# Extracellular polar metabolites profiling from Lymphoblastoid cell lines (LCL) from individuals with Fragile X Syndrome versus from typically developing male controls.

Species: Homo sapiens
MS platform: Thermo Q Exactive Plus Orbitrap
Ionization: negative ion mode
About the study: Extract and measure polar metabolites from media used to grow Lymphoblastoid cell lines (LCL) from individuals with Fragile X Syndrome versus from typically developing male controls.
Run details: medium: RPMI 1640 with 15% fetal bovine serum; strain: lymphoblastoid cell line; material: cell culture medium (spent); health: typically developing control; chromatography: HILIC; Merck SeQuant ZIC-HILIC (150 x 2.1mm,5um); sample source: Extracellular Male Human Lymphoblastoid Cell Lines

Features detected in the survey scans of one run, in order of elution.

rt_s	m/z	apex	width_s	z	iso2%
799	205.072	7.2e4	15	-	-
799	162.078	6.2e4	15	-	-
799	135.019	5.2e4	16	-	-
799	146.054	4.8e4	16	-	-
800	235.079	1.3e5	23	-	-
802	173.046	1.4e5	15	-	-
802	214.073	9.1e4	16	-	-
802	120.019	8.3e4	13	-	-
802	135.030	7.0e4	12	-	-
802	117.020	6.0e4	10	-	-
802	176.046	5.7e4	13	-	-
802	164.082	5.7e4	13	-	-
802	172.051	5.6e4	15	-	-
802	155.035	5.1e4	9	-	-
802	191.093	4.7e4	15	-	-
803	148.051	3.9e5	10	-	-
803	118.040	3.8e5	16	-	-
803	121.028	3.1e5	86	-	-
803	160.051	1.5e5	16	-	-
803	200.057	8.2e4	13	-	-
803	225.089	7.7e4	14	-	-
803	159.030	7.4e4	10	-	-
803	160.062	7.2e4	16	-	-
803	158.035	6.9e4	13	-	-
803	203.093	6.4e4	16	-	-
803	301.051	6.3e4	19	-	-
803	140.045	6.2e4	13	-	-
803	135.067	5.7e4	12	-	-
803	89.013	5.7e4	15	-	-
803	94.003	5.6e4	12	-	-
803	174.078	5.5e4	16	-	-
803	237.089	5.2e4	16	-	-
803	169.051	5.1e4	13	-	-
803	185.046	4.9e4	10	-	-
803	315.045	4.8e4	16	-	-
803	176.082	4.7e4	15	-	-
805	117.927	4.0e5	10	-	-
805	115.075	2.9e5	368	-	-
806	115.039	2.3e5	42	-	-
806	96.976	1.4e5	10	-	-
808	162.030	5.0e4	13	-	-
808	230.104	5.0e4	9	-	-
808	172.141	4.7e4	174	-	-
809	112.936	6.5e4	17	-	-
809	92.994	4.6e4	198	-	-
811	98.023	3.5e5	15	-	-
813	121.028	3.1e5	28	1	-
813	83.012	4.8e4	22	-	-
815	91.029	3.8e5	9	-	-
816	74.992	1.5e5	130	-	-
816	187.119	1.2e5	20	-	-
816	160.062	7.2e4	6	-	-
816	188.057	6.5e4	20	-	-
816	196.062	5.3e4	15	-	-
816	199.073	4.9e4	12	-	-
816	161.082	4.8e4	23	-	-
816	137.046	4.7e4	6	-	-
819	91.029	2.8e5	4	-	-
821	134.894	2.6e5	15	-	-
821	147.030	4.8e4	9	-	-
821	156.056	4.7e4	20	-	-
825	91.029	3.7e5	13	1	-
825	98.023	3.2e5	9	-	-
825	145.097	2.6e5	29	-	-
825	150.066	1.5e5	16	-	-
828	118.950	4.7e4	151	-	-
831	98.023	3.1e5	6	-	-
832	150.066	1.4e5	7	-	-
834	115.075	2.8e5	35	-	-
835	143.107	3.2e5	39	-	-
837	91.021	2.7e5	374	-	-
837	90.932	2.1e5	131	-	-
838	134.894	3.0e5	10	-	-
838	82.028	2.8e5	41	-	-
838	82.040	2.4e5	99	-	-
838	108.019	2.3e5	9	-	-
838	94.003	1.7e5	6	-	-
838	96.976	1.6e5	12	-	-
838	139.050	1.0e5	10	-	-
838	228.089	8.1e4	9	-	-
838	140.045	7.4e4	9	-	-
838	98.035	6.1e4	7	-	-
838	137.046	5.3e4	9	-	-
838	165.077	5.1e4	15	-	-
838	176.057	4.6e4	10	-	-
840	148.051	4.1e5	9	-	-
840	136.051	3.4e5	10	-	-
840	107.024	2.4e5	9	-	-
840	159.067	2.2e5	10	-	-
840	150.066	1.9e5	9	-	-
840	172.062	1.5e5	9	-	-
840	146.035	1.2e5	10	-	-
840	173.046	1.2e5	10	-	-
840	164.046	1.1e5	9	-	-
840	201.077	1.0e5	10	-	-
840	158.046	8.9e4	9	-	-
840	166.061	8.6e4	9	-	-
840	150.030	8.4e4	10	-	-
840	205.073	6.4e4	9	-	-
840	134.071	6.1e4	9	-	-
840	193.072	6.0e4	9	-	-
840	200.057	5.9e4	9	-	-
840	176.046	5.6e4	6	-	-
840	160.062	5.6e4	7	-	-
840	164.082	5.4e4	34	-	-
840	174.078	5.3e4	10	-	-
840	170.046	5.0e4	6	-	-
840	135.019	5.0e4	9	-	-
841	144.056	1.1e5	7	-	-
841	177.077	1.1e5	10	-	-
841	133.040	1.1e5	10	-	-
841	190.073	9.0e4	7	-	-
841	216.089	8.6e4	9	-	-
841	214.073	8.1e4	10	-	-
841	210.078	7.4e4	10	-	-
841	188.057	6.9e4	9	-	-
841	191.057	6.7e4	9	-	-
841	196.062	6.6e4	9	-	-
841	147.030	6.5e4	6	-	-
841	174.066	6.5e4	9	-	-
841	158.943	6.5e4	104	-	-
841	199.062	6.2e4	9	-	-
841	178.062	6.1e4	7	-	-
841	183.067	6.0e4	9	-	-
841	213.089	6.0e4	9	-	-
841	211.073	5.8e4	7	-	-
841	212.094	5.6e4	9	-	-
841	158.035	5.4e4	9	-	-
841	159.030	5.4e4	10	-	-
841	161.082	5.3e4	9	-	-
841	156.056	5.2e4	9	-	-
841	203.093	4.9e4	7	-	-
841	191.093	4.7e4	6	-	-
841	89.013	4.7e4	7	-	-
841	203.057	4.6e4	9	-	-
843	108.038	5.9e4	12	-	-
843	176.941	5.3e4	168	-	-
848	90.932	2.2e5	31	-	-
851	121.028	3.2e5	15	-	-
853	94.992	2.0e5	74	-	-
854	83.024	4.0e5	10	-	-
854	95.979	2.0e5	7	-	-
854	191.057	5.1e4	7	-	-
857	143.107	3.4e5	18	1	-
859	96.976	1.6e5	10	-	-
860	148.051	4.1e5	10	-	-
860	117.927	3.7e5	12	-	-
860	81.044	1.9e5	13	-	-
860	201.077	1.2e5	7	-	-
860	214.073	1.1e5	7	-	-
860	211.073	7.2e4	6	-	-
860	225.089	7.0e4	9	-	-
860	204.088	6.6e4	10	-	-
860	160.062	6.5e4	6	-	-
860	159.030	6.0e4	7	-	-
860	232.084	6.0e4	6	-	-
860	165.077	5.9e4	6	-	-
860	172.051	5.8e4	7	-	-
860	191.093	5.8e4	7	-	-
860	143.035	5.5e4	6	-	-
860	229.084	5.2e4	6	-	-
860	230.104	4.9e4	4	-	-
862	136.050	3.0e5	12	-	-
862	121.051	2.8e5	10	-	-
862	94.992	2.0e5	12	-	-
862	158.046	9.8e4	10	-	-
862	135.030	7.7e4	6	-	-
862	193.072	6.4e4	7	-	-
862	185.046	4.7e4	7	-	-
865	91.021	2.5e5	4	-	-
866	98.023	3.5e5	13	-	-
869	117.927	4.0e5	12	-	-
870	91.029	3.4e5	6	-	-
870	121.028	3.1e5	6	-	-
872	136.050	2.3e5	6	-	-
872	74.992	1.9e5	105	-	-
875	115.075	2.7e5	35	-	-
876	121.028	3.5e5	9	1	-
878	81.044	1.7e5	26	-	-
879	91.029	3.0e5	9	-	-
879	150.066	1.8e5	13	-	-
885	91.029	3.4e5	6	-	-
887	117.927	4.1e5	28	-	-
888	134.894	2.7e5	22	-	-
888	214.073	1.1e5	7	-	-
888	161.082	7.1e4	7	-	-
888	158.035	7.1e4	7	-	-
888	196.062	7.0e4	7	-	-
888	147.030	6.7e4	6	-	-
888	203.057	6.3e4	9	-	-
888	135.066	6.3e4	6	-	-
888	243.100	6.0e4	4	-	-
888	169.051	5.8e4	6	-	-
888	241.084	5.6e4	4	-	-
888	185.046	5.5e4	6	-	-
888	142.040	5.4e4	7	-	-
888	217.073	5.3e4	6	-	-
888	164.082	4.6e4	25	-	-
889	98.023	3.5e5	25	-	-
889	121.028	3.3e5	7	-	-
895	94.003	6.6e4	6	-	-
895	136.948	4.6e4	156	-	-
897	98.023	3.4e5	7	-	-
897	134.893	2.9e5	6	-	-
897	91.021	2.7e5	50	-	-
897	96.976	1.4e5	7	-	-
900	116.931	6.6e4	10	-	-
906	91.029	4.2e5	4	1	-
906	98.023	3.8e5	7	-	-
906	150.066	1.7e5	19	-	-
907	164.082	5.3e4	20	-	-
907	182.046	5.2e4	7	-	-
907	176.057	4.7e4	13	-	-
907	160.062	4.6e4	15	-	-
908	143.107	3.6e5	34	-	-
908	90.932	2.1e5	23	-	-
910	91.029	2.8e5	4	-	-
911	150.066	1.3e5	7	-	-
911	94.003	5.8e4	7	-	-
917	78.958	2.1e5	22	-	-
922	91.029	4.5e5	12	1	-
922	117.927	4.2e5	7	-	-
922	98.023	3.5e5	12	-	-
923	134.894	3.0e5	13	-	-
923	150.066	2.1e5	10	-	-
923	178.061	9.9e4	37	-	-
923	160.062	8.1e4	22	-	-
923	161.082	7.4e4	28	-	-
923	212.094	6.0e4	7	-	-
923	165.077	5.8e4	22	-	-
923	169.051	5.5e4	6	-	-
923	176.082	5.3e4	23	-	-
923	220.083	4.9e4	6	-	-
923	177.041	4.9e4	9	-	-
923	217.073	4.7e4	6	-	-
930	136.051	4.5e5	28	-	-
930	98.023	4.2e5	10	-	-
930	117.927	4.0e5	6	-	-
930	150.066	2.7e5	48	-	-
930	108.019	2.5e5	23	-	-
930	93.008	2.4e5	19	-	-
930	90.932	2.2e5	13	-	-
930	116.024	1.4e5	19	-	-
930	214.073	1.3e5	19	-	-
930	94.003	1.3e5	10	-	-
930	120.019	1.1e5	29	-	-
930	135.030	1.1e5	16	-	-
930	158.046	1.1e5	20	-	-
930	117.020	1.1e5	13	-	-
930	147.030	1.0e5	4	-	-
930	191.057	9.8e4	28	-	-
930	228.089	9.8e4	13	-	-
930	225.089	8.8e4	6	-	-
930	205.073	8.3e4	15	-	-
930	132.019	7.9e4	10	-	-
930	146.054	7.6e4	13	-	-
930	174.078	7.4e4	28	-	-
930	135.019	7.4e4	13	-	-
930	158.035	7.4e4	20	-	-
930	159.030	7.4e4	29	-	-
930	213.089	7.4e4	19	-	-
930	203.093	7.3e4	15	-	-
930	176.046	7.2e4	42	-	-
930	135.067	7.1e4	16	-	-
930	185.046	6.9e4	19	-	-
930	204.088	6.9e4	28	-	-
930	226.073	6.5e4	4	-	-
930	151.061	6.3e4	23	-	-
930	199.062	6.3e4	28	-	-
930	98.035	6.2e4	23	-	-
930	176.057	6.2e4	26	-	-
930	230.104	6.1e4	6	-	-
930	142.040	5.8e4	44	-	-
930	199.073	5.7e4	4	-	-
930	149.035	5.7e4	34	-	-
930	84.019	5.6e4	10	-	-
930	190.061	5.4e4	19	-	-
930	118.003	5.4e4	6	-	-
930	149.054	5.3e4	13	-	-
930	217.073	5.3e4	28	-	-
930	170.046	5.2e4	25	-	-
930	155.045	5.2e4	13	-	-
930	219.088	5.2e4	22	-	-
930	153.030	4.9e4	25	-	-
930	147.055	4.8e4	10	-	-
930	94.040	4.7e4	20	-	-
930	117.045	4.6e4	13	-	-
930	126.019	4.6e4	13	-	-
935	143.107	3.4e5	12	-	-
935	104.024	7.8e4	15	-	-
935	243.100	6.1e4	3	-	-
935	237.089	6.1e4	3	-	-
935	229.084	5.6e4	3	-	-
935	143.035	5.6e4	19	-	-
935	244.084	5.0e4	4	-	-
936	74.992	2.0e5	18	-	-
936	78.958	1.9e5	15	-	-
938	94.992	2.9e5	38	-	-
939	121.028	3.4e5	54	-	-
939	211.073	5.4e4	19	-	-
939	199.073	5.2e4	10	-	-
941	117.927	4.0e5	7	-	-
944	80.964	4.5e5	12	-	-
944	89.013	6.9e4	45	-	-
944	115.029	4.6e4	18	-	-
945	74.992	1.9e5	6	-	-
948	121.028	3.1e5	10	-	-
948	94.003	6.1e4	10	-	-
949	117.927	4.3e5	15	-	-
952	91.029	3.8e5	6	-	-
952	143.107	3.5e5	15	-	-
952	161.913	6.8e4	102	-	-
952	117.020	4.7e4	7	-	-
954	78.958	1.7e5	16	-	-
954	96.976	1.4e5	38	-	-
958	121.028	3.4e5	10	1	-
958	94.992	3.0e5	26	-	-
960	225.089	8.0e4	3	-	-
960	135.019	5.6e4	25	-	-
960	219.088	5.3e4	9	-	-
960	203.057	5.1e4	18	-	-
960	76.990	5.0e4	10	-	-
960	143.035	4.7e4	6	-	-
963	90.932	2.0e5	47	-	-
964	94.003	1.5e5	6	-	-
964	132.019	6.9e4	18	-	-
964	147.030	6.4e4	25	-	-
964	104.024	5.6e4	12	-	-
964	148.062	5.4e4	20	-	-
964	141.030	4.7e4	25	-	-
968	114.933	2.1e5	199	-	-
970	91.029	4.3e5	7	-	-
970	96.976	1.4e5	31	-	-
971	94.992	3.1e5	7	-	-
971	117.020	1.0e5	4	-	-
971	142.040	6.0e4	31	-	-
971	177.041	4.7e4	48	-	-
971	123.030	4.7e4	9	-	-
980	91.029	4.3e5	16	-	-
980	94.003	9.2e4	9	-	-
982	94.992	3.1e5	13	-	-
982	147.030	7.2e4	9	-	-
983	117.020	6.2e4	10	-	-
985	203.057	5.6e4	10	-	-
985	89.013	5.4e4	12	-	-
985	155.035	5.3e4	9	-	-
